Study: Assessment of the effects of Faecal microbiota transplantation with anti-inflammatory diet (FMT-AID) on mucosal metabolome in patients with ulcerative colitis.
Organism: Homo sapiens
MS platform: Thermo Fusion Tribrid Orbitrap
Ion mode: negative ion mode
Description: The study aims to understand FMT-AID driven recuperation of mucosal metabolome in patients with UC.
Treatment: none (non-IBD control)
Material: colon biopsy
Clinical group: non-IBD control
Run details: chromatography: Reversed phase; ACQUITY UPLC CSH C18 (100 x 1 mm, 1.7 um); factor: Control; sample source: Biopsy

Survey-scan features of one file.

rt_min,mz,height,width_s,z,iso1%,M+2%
0.79,301.0445,7.7e4,7,-,-,-
0.79,303.0490,7.0e4,9,-,-,-
0.79,376.0652,6.9e4,7,-,-,-
0.79,251.0522,5.2e4,10,-,-,-
0.79,358.0658,5.0e4,9,-,-,-
0.79,231.0276,4.9e4,28,-,-,-
0.79,114.0559,4.9e4,12,-,-,-
0.79,173.5383,4.6e4,33,-,-,-
0.79,317.1104,4.6e4,5,-,-,-
0.79,430.1204,4.5e4,7,-,-,-
0.79,585.0777,3.7e4,7,-,-,-
0.79,390.0809,3.6e4,14,-,-,-
0.79,388.0763,3.6e4,9,-,-,-
0.79,179.0197,3.2e4,12,-,-,-
0.82,193.8157,1.1e5,5,-,-,-
0.82,160.8420,1.1e5,7,-,-,-
0.82,162.8390,1.1e5,7,-,-,-
0.82,316.0441,9.5e4,16,-,-,-
0.82,537.0631,8.7e4,10,-,-,-
0.82,205.8397,8.4e4,7,-,-,-
0.82,149.0454,7.3e4,14,-,-,-
0.82,207.8368,6.8e4,7,-,-,-
0.82,160.0615,6.3e4,10,-,-,-
0.82,286.0336,5.7e4,12,-,-,-
0.82,218.0670,3.8e4,12,-,-,-
0.82,269.0547,3.5e4,11,-,-,-
0.82,259.0307,3.5e4,23,-,-,-
0.82,176.9403,2.9e4,9,-,-,-
0.82,480.1124,2.5e4,11,-,-,-
0.85,401.0575,1.1e5,9,-,-,-
0.85,383.0470,9.9e4,7,-,-,-
0.85,274.0336,8.9e4,14,-,-,-
0.85,194.9515,7.4e4,12,-,-,-
0.85,419.0682,7.4e4,7,-,-,-
0.85,372.0816,7.0e4,7,-,-,-
0.85,291.0125,6.6e4,12,-,-,-
0.85,194.9157,6.5e4,12,-,-,-
0.85,409.0388,5.6e4,12,-,-,-
0.85,126.9801,5.6e4,23,-,-,-
0.85,346.0728,5.3e4,23,-,-,-
